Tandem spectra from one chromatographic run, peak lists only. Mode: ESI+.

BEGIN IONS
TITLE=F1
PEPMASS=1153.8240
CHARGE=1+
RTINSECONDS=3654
306.052 30
310.691 58
535.527 88
667.836 100
830.100 90
908.054 57
966.311 42
1043.680 34
1048.229 33
1050.374 51
END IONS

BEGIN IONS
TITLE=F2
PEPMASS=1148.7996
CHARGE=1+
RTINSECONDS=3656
492.253 17
587.592 16
808.617 20
843.357 21
987.016 100
992.069 57
1015.887 22
1043.935 20
1091.205 18
1131.177 66
END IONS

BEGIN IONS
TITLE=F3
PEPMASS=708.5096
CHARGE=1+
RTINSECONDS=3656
184.073 68
185.076 17
266.284 6
314.274 6
315.280 7
439.206 6
495.264 54
551.327 97
607.389 100
663.451 42
END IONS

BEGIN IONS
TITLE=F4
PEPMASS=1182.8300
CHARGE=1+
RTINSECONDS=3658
499.494 35
608.751 32
695.931 26
696.990 71
785.994 27
858.349 31
1021.177 100
1093.303 30
1094.243 22
1164.577 31
END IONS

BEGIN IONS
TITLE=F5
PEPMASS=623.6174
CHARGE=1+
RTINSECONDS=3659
264.331 6
301.311 8
511.476 2
563.737 3
565.168 3
565.780 100
567.354 26
604.768 32
605.814 40
606.777 8
END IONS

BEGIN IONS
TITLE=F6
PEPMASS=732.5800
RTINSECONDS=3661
184.073 100
339.288 7
340.292 9
341.295 5
364.259 4
365.264 6
366.265 3
367.320 25
368.323 41
369.326 23
END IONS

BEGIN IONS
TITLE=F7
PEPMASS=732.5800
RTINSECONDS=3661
184.167 13
339.388 5
364.420 98
365.407 100
366.398 20
392.432 22
393.441 27
394.421 6
713.836 39
714.824 17
END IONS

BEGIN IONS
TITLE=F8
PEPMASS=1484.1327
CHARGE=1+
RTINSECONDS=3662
364.348 22
392.419 56
589.757 10
730.769 65
731.742 48
754.793 100
755.797 91
781.922 9
981.034 16
982.049 24
END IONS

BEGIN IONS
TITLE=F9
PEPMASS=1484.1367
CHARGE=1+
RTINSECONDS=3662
589.827 8
613.913 14
730.892 55
736.917 4
753.952 8
754.848 100
780.929 7
977.268 12
981.121 18
1005.286 4
END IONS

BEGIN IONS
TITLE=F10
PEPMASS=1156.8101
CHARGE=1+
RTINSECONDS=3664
309.335 34
545.191 15
554.694 16
582.655 17
627.041 18
669.931 49
671.045 31
833.172 29
995.113 100
1139.135 44
END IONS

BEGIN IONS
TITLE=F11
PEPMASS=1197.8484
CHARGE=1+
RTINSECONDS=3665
469.461 48
483.819 47
624.789 60
808.133 100
830.580 63
873.102 61
900.352 54
904.338 48
933.022 50
1182.368 53
END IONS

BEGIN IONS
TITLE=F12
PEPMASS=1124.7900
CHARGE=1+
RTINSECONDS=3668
522.485 100
538.510 30
620.846 39
682.938 33
865.961 33
955.294 34
960.828 44
996.954 27
1093.289 41
1106.345 63
END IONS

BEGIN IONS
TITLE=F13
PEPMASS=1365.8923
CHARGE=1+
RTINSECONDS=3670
541.641 41
784.460 42
891.562 43
971.723 59
983.049 66
1001.297 90
1224.149 43
1225.335 71
1278.719 45
1330.919 100
END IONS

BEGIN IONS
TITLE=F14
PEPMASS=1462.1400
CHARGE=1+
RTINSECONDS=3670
364.381 16
393.437 27
589.838 13
590.888 24
591.836 16
730.790 75
731.855 100
732.927 67
982.240 21
983.207 29
END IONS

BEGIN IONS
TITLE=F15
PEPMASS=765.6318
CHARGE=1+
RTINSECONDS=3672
116.107 100
117.110 8
123.117 17
142.122 6
198.185 5
368.351 30
369.355 12
394.367 3
690.565 3
765.633 17
END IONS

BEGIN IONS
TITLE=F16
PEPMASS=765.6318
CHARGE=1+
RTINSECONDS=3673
316.340 12
317.319 2
481.549 100
482.573 34
568.673 36
569.697 16
690.826 78
691.803 42
733.872 3
734.910 2
END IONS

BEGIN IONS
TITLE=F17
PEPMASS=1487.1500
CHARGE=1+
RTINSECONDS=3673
615.903 11
616.823 15
730.808 42
731.882 41
756.834 100
757.830 72
979.126 15
980.196 24
1007.288 16
1008.287 19
END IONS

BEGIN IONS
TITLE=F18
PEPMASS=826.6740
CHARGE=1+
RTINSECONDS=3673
184.210 41
185.224 9
657.931 5
683.919 7
684.877 10
685.841 100
767.930 12
768.859 6
808.494 4
809.108 11
END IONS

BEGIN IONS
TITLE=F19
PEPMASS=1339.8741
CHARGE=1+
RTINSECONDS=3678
623.923 32
732.009 30
746.982 78
772.992 100
773.810 38
775.185 44
791.437 32
815.308 82
1279.889 33
1322.267 32
END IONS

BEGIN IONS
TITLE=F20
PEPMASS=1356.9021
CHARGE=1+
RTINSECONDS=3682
667.957 26
752.755 30
771.970 39
788.061 41
789.016 100
789.993 99
889.266 28
992.210 31
1215.525 52
1341.557 51
END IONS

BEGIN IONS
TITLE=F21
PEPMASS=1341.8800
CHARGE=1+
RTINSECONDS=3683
730.883 25
774.051 40
774.989 100
776.018 80
938.931 25
1051.134 37
1204.246 23
1221.120 40
1296.925 38
1310.594 24
END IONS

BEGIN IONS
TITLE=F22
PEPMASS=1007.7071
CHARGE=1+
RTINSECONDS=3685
431.402 34
540.771 32
845.996 36
877.076 26
949.696 41
972.764 36
976.167 76
989.589 49
990.228 100
998.660 32
END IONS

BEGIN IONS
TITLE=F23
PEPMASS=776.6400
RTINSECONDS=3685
125.000 1
146.981 2
184.073 100
185.077 20
186.077 6
652.599 24
END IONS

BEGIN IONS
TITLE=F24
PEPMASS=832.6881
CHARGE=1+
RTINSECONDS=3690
184.152 20
630.800 10
631.917 10
648.822 32
671.867 18
774.822 16
803.979 100
804.955 8
815.929 22
825.185 8
END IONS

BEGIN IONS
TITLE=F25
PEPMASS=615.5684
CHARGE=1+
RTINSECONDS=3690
333.412 15
469.798 3
484.799 3
541.864 3
557.717 8
559.755 6
579.737 14
596.826 23
597.783 100
598.775 11
END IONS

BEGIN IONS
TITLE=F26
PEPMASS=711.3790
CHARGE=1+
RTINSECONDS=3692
337.406 100
340.131 26
577.802 8
586.801 8
587.826 4
590.767 11
612.740 9
665.754 6
693.051 28
694.319 94
END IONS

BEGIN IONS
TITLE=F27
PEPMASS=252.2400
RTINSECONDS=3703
85.919 1
113.125 39
148.170 1
153.998 14
155.877 1
180.887 100
195.250 83
196.165 6
210.257 6
END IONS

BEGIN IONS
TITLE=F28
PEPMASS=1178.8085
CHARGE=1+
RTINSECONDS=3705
791.107 21
858.275 22
881.983 26
950.153 29
1015.062 45
1016.259 44
1016.987 71
1064.171 71
1152.696 23
1161.374 100
END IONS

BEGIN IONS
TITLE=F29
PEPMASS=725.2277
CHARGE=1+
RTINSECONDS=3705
562.206 15
579.814 16
661.946 28
666.830 29
668.887 17
669.751 18
681.698 61
706.937 75
707.888 100
708.759 18
END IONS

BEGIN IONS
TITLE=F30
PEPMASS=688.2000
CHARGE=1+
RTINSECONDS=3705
149.044 42
225.043 32
343.015 41
357.066 63
359.030 37
360.028 41
361.025 100
362.025 43
363.022 40
431.085 31
END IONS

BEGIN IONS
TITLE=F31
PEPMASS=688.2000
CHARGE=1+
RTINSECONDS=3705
343.156 14
344.119 8
357.209 19
358.195 11
359.195 9
429.279 19
430.256 38
431.248 100
432.232 70
433.248 68
END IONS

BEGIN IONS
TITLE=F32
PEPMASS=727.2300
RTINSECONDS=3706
363.412 61
365.453 45
390.458 100
467.665 18
586.886 33
667.777 19
669.812 19
683.762 25
708.801 94
709.894 56
END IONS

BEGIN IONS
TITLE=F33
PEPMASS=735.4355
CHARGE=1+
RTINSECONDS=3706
184.092 85
322.104 53
380.168 11
592.797 14
593.761 59
594.775 20
615.708 9
637.772 19
717.110 11
718.430 100
END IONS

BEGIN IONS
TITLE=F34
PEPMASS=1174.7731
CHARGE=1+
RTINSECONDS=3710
1012.099 9
1013.053 100
1013.930 5
END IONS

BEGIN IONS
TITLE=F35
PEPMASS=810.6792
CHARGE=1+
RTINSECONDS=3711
146.981 26
184.073 100
207.997 9
252.266 4
264.268 16
605.547 6
626.581 10
627.588 73
750.574 3
751.581 26
END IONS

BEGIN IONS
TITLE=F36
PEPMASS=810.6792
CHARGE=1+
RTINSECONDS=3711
184.161 4
627.846 8
629.900 1
630.920 19
648.842 4
669.919 3
750.944 8
751.852 100
792.924 40
793.965 2
END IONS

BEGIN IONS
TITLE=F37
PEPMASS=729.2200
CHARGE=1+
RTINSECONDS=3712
95.085 7
97.100 5
184.072 6
292.298 7
337.274 8
339.288 100
340.292 26
365.303 17
366.305 6
390.275 16
END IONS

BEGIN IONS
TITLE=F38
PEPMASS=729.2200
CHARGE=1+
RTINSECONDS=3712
339.402 21
364.370 16
365.367 9
390.381 100
391.351 25
392.432 6
393.465 2
587.985 2
710.776 15
711.843 12
END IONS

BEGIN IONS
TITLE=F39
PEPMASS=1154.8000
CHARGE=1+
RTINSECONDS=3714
525.411 100
528.689 75
539.544 89
578.438 80
623.722 73
842.636 64
905.076 90
996.197 99
1097.040 86
1098.781 79
END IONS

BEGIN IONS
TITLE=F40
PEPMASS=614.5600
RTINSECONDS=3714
236.237 15
250.251 13
262.251 14
264.268 100
265.271 61
266.277 9
282.279 9
399.400 17
427.433 16
595.629 12
END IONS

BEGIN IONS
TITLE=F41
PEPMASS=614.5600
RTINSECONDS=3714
381.664 6
468.800 7
469.774 5
483.824 5
577.892 6
578.897 4
579.760 79
595.818 36
596.836 56
597.777 100
END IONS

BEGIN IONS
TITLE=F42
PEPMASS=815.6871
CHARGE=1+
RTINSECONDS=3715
184.126 100
185.024 16
186.225 2
631.820 6
632.776 64
633.500 1
655.260 4
656.016 15
757.984 2
799.975 16
END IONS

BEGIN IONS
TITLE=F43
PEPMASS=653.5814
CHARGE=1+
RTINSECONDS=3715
95.085 47
218.960 37
264.267 50
297.279 90
298.282 76
312.299 63
335.184 36
456.080 40
541.379 79
597.435 100
END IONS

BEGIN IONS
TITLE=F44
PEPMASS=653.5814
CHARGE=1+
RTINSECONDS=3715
298.335 8
312.376 6
354.412 5
576.872 7
595.865 12
597.611 50
617.738 13
634.950 18
635.892 100
636.923 12
END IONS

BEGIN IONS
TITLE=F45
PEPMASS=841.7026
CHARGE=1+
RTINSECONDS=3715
184.126 100
185.049 28
186.149 7
656.918 16
743.940 2
781.934 3
782.856 9
783.979 7
823.092 4
824.021 34
END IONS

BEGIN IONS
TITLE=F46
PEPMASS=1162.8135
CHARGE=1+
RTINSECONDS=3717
658.875 100
661.029 28
674.775 15
675.986 55
676.981 18
800.913 30
947.608 13
1001.158 70
1103.083 19
1145.333 79
END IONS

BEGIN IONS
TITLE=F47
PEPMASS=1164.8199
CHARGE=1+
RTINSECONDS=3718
556.524 90
631.725 52
659.810 53
660.687 38
676.849 47
904.844 83
921.954 54
1099.313 68
1147.129 100
1148.555 41
END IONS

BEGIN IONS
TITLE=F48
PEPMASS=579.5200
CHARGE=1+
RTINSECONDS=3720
123.155 42
135.160 49
136.164 24
137.166 35
149.148 29
321.397 91
504.678 100
522.694 32
560.760 39
END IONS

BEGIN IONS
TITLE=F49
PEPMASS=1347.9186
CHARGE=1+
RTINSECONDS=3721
640.979 29
659.011 91
983.136 43
1055.252 18
1145.265 100
1186.269 28
1209.483 13
1289.654 20
1329.397 17
1330.439 16
END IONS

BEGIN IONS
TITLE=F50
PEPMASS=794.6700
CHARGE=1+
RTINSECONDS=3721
184.073 4
252.268 14
253.271 10
264.268 100
265.271 95
266.274 28
282.279 11
283.282 12
284.285 4
616.629 4
END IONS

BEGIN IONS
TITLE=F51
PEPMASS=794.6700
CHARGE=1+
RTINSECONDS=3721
266.326 8
602.823 4
612.851 14
613.850 40
614.810 100
615.779 7
616.808 14
630.940 4
631.850 11
632.834 29
END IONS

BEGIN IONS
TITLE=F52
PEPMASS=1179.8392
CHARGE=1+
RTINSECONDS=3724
539.684 55
572.954 100
594.677 45
598.441 64
638.620 40
925.173 43
974.435 44
1018.366 56
1049.201 47
1163.320 41
END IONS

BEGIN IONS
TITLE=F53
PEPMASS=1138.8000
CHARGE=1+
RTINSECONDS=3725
556.569 51
580.489 34
650.622 70
651.867 100
653.012 52
776.917 74
848.186 34
898.939 44
1081.303 34
1121.272 89
END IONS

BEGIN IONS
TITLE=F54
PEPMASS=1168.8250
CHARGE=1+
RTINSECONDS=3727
338.246 26
658.913 42
683.030 37
690.212 22
853.999 29
905.067 21
1007.181 100
1088.308 40
1151.307 32
1153.058 22
END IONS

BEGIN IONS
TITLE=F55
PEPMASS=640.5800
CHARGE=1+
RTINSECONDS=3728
357.659 1
577.876 1
584.742 2
604.834 3
605.761 23
621.986 14
622.868 100
623.816 31
END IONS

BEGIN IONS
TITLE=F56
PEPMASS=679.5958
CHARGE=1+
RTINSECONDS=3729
184.073 10
440.202 10
441.206 7
510.283 14
511.286 11
565.330 5
566.346 54
567.348 100
623.411 26
661.679 4
END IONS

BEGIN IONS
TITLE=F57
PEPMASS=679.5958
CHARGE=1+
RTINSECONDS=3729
566.649 3
567.591 9
619.975 4
621.873 5
622.700 16
623.614 100
624.557 2
660.938 5
661.944 17
662.868 5
END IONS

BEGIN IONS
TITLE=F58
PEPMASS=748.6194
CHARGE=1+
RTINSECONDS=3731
184.169 100
185.005 8
563.764 2
605.943 1
606.878 2
607.840 38
608.911 1
685.992 1
730.985 5
731.842 1
END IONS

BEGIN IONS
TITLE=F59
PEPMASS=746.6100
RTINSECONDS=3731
184.109 61
184.911 3
339.403 2
407.414 2
408.393 2
604.871 2
605.749 100
606.626 3
727.890 3
728.909 6
END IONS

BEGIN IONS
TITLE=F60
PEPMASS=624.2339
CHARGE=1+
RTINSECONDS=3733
149.044 48
167.055 17
221.084 100
225.042 86
239.094 62
281.050 21
295.102 47
299.061 40
355.069 9
369.121 15
END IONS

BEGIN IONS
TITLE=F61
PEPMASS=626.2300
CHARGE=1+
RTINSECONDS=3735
149.044 59
221.084 100
222.084 27
223.080 40
225.042 83
227.039 32
239.094 62
295.102 32
297.100 26
299.061 28
END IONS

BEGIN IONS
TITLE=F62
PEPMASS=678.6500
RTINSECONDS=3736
184.073 3
439.197 3
440.204 6
496.266 2
509.282 3
510.285 9
565.343 21
566.345 100
621.407 4
622.408 51
END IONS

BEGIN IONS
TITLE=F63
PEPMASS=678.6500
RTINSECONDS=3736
565.659 3
566.604 9
621.036 3
621.886 15
622.663 100
623.555 2
660.940 2
661.894 1
END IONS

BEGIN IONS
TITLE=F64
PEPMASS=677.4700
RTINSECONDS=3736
565.540 11
621.604 100
622.494 3
END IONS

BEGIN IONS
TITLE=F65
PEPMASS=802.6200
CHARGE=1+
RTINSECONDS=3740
184.147 15
185.139 2
659.866 7
660.910 13
661.837 100
662.524 4
678.912 3
759.896 1
784.986 3
END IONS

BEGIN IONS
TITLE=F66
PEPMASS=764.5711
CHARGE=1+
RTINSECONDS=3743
95.085 3
102.127 3
109.101 5
125.000 4
184.073 100
185.077 21
186.077 10
266.283 74
292.299 15
294.314 88
END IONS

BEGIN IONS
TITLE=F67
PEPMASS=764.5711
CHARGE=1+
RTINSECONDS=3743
184.163 100
185.167 30
491.593 41
575.812 19
579.766 78
603.872 18
677.728 19
746.049 32
747.035 47
747.959 29
END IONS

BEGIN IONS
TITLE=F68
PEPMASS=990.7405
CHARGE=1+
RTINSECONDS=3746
404.471 8
559.711 16
602.873 8
628.773 10
652.753 9
931.153 18
940.064 10
955.985 22
972.991 100
974.038 17
END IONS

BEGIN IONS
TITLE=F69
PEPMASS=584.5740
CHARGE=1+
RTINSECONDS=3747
236.940 58
265.047 100
266.203 11
339.263 8
524.662 7
548.843 12
549.870 14
565.821 27
566.815 76
567.708 55
END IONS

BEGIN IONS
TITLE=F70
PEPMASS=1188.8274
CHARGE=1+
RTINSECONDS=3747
585.547 9
685.038 9
702.928 13
754.762 11
1026.087 13
1027.120 100
1077.706 10
1087.808 6
1145.271 6
1171.199 21
END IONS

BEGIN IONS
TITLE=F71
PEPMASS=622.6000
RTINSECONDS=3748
314.384 4
339.405 12
366.435 5
530.675 11
548.702 6
564.882 3
565.662 5
566.548 52
604.793 100
605.755 11
END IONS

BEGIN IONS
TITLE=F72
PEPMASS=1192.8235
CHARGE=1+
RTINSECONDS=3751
582.545 12
706.842 11
736.883 11
933.310 11
937.643 10
1030.230 33
1031.250 100
1097.673 10
1133.497 10
1175.116 17
END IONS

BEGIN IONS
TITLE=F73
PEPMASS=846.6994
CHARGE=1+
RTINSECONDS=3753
95.085 4
109.101 3
184.073 100
185.076 22
186.077 12
264.265 3
361.054 2
381.330 3
451.780 2
661.608 25
END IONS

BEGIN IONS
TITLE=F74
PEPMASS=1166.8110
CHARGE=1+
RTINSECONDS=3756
536.606 62
580.557 96
582.378 69
606.897 96
907.500 72
980.188 62
1021.489 59
1108.413 100
1129.168 74
1148.813 65
END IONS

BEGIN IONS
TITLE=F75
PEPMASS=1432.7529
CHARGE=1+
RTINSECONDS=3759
289.920 7
330.306 9
691.816 9
749.247 8
1127.390 13
1139.051 8
1141.240 15
1301.430 10
1315.208 7
1425.417 100
END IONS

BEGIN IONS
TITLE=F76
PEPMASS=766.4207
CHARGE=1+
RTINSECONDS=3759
108.073 3
116.107 3
164.008 5
184.073 11
294.315 94
295.318 100
296.321 8
340.320 8
603.527 3
632.715 3
END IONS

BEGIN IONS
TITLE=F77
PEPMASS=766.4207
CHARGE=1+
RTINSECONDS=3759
466.554 21
625.828 37
641.919 37
642.891 31
707.769 59
722.817 21
723.776 100
748.018 43
748.814 37
749.755 28
END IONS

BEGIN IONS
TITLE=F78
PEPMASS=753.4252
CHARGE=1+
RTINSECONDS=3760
364.358 17
391.456 42
611.885 10
628.868 100
629.907 34
696.903 19
697.828 17
709.780 58
710.838 31
735.911 38
END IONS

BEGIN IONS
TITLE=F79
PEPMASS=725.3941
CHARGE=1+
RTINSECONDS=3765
340.138 34
340.920 1
352.237 3
368.656 2
706.228 3
707.300 10
708.476 100
709.677 1
END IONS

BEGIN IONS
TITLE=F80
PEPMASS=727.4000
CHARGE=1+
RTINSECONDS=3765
340.189 29
341.081 13
342.174 12
350.266 2
354.213 2
364.389 2
707.401 7
708.756 23
709.581 100
710.551 58
END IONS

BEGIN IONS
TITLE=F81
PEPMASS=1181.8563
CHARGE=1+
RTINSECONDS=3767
556.391 24
595.446 18
596.773 25
690.087 15
801.245 15
893.237 19
896.902 15
1065.247 15
1151.225 15
1165.130 100
END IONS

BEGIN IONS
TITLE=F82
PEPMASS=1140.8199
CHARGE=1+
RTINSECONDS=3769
311.081 42
450.333 47
538.664 69
580.588 100
803.074 77
837.207 67
983.150 71
1029.202 47
1102.412 50
1123.097 77
END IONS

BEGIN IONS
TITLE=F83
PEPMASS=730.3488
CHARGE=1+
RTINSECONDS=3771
95.086 3
109.101 4
184.073 33
294.315 5
339.289 100
340.292 11
364.261 4
367.320 21
392.292 14
730.350 10
END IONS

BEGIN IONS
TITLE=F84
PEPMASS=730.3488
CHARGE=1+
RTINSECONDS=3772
184.150 2
364.403 23
390.425 12
391.437 13
392.467 100
589.813 4
711.948 8
712.882 18
713.790 1
END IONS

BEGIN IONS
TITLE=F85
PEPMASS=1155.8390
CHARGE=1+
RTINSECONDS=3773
498.543 100
548.753 36
569.618 27
570.656 34
632.915 26
846.884 33
974.205 23
994.970 51
1027.259 34
1125.413 34
END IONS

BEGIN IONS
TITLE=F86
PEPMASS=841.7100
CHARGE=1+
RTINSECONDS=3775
184.155 100
184.794 15
655.930 1
656.825 5
680.007 1
782.006 1
783.029 5
783.934 2
794.974 1
824.059 14
END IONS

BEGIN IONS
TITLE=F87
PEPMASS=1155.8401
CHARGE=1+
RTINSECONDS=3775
553.558 89
567.503 59
595.443 53
607.790 54
670.620 82
968.319 70
1018.189 63
1137.495 71
1138.378 100
1141.509 52
END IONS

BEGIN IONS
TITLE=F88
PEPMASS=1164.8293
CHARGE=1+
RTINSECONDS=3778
255.234 15
562.687 15
643.118 12
660.913 32
678.941 100
841.006 24
1003.090 47
1023.914 11
1036.544 15
1147.143 16
END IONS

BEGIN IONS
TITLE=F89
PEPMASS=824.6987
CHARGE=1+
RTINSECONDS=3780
184.126 15
640.724 1
641.845 4
644.890 3
683.815 23
764.854 14
765.846 100
767.001 3
781.795 2
806.851 10
END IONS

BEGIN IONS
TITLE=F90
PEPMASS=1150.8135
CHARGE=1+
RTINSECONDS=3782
466.849 39
548.588 41
549.877 31
550.536 27
564.530 36
645.852 96
646.975 47
974.713 32
1071.465 38
1133.192 100
END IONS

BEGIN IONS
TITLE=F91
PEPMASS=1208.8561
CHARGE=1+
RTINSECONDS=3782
646.858 24
722.955 100
925.230 18
927.780 24
942.912 16
1044.421 14
1046.145 37
1047.056 28
1190.974 31
1191.682 23
END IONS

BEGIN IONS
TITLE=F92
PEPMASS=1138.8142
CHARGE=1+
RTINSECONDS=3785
475.537 52
511.695 35
556.750 98
561.562 43
578.797 41
653.098 83
976.760 24
1082.156 36
1120.228 31
1121.452 100
END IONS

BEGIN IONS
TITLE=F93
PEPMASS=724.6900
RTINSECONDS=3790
623.703 7
666.854 57
678.952 13
679.699 100
680.690 6
681.752 23
688.038 5
705.953 61
706.974 68
707.882 18
END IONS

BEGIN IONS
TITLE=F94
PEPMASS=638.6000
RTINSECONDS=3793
281.246 43
282.250 57
283.264 95
300.325 17
311.294 100
323.330 35
338.313 22
536.579 18
604.630 16
620.634 46
END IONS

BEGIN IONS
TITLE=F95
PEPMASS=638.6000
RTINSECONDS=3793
337.417 11
341.413 69
396.392 9
550.871 7
593.639 7
603.036 9
603.758 21
619.890 17
620.855 100
621.847 20
END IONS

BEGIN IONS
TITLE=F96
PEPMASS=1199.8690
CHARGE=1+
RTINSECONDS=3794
639.820 6
811.871 5
876.026 5
1037.077 18
1038.130 100
1038.999 12
1155.374 7
1182.319 12
END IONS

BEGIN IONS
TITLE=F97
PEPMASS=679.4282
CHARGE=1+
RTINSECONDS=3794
264.268 65
265.270 50
282.278 100
283.281 54
300.288 87
301.293 65
328.319 52
329.323 51
661.677 56
662.676 40
END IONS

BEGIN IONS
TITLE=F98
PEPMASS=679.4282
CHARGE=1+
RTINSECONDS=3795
512.414 2
567.515 9
568.493 30
593.789 3
622.773 2
623.713 21
624.553 100
625.324 3
661.867 22
662.856 17
END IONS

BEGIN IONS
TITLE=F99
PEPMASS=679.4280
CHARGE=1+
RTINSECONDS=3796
264.268 32
265.252 12
282.278 34
300.289 38
310.309 12
328.321 11
455.179 11
511.242 100
660.673 13
661.675 14
END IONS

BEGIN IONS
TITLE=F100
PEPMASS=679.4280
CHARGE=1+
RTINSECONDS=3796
511.475 3
567.474 34
568.237 1
622.694 9
623.600 100
624.570 3
660.889 11
661.889 8
END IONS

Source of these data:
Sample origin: Homo sapiens
MS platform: LTQ Orbitrap Velos
Preparation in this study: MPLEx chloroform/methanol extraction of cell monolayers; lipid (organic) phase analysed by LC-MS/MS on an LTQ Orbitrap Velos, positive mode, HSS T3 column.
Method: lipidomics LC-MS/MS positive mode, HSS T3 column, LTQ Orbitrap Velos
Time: 36 h
Treatment: icMERS-CoV infection
Material: primary human airway epithelial cells
Study: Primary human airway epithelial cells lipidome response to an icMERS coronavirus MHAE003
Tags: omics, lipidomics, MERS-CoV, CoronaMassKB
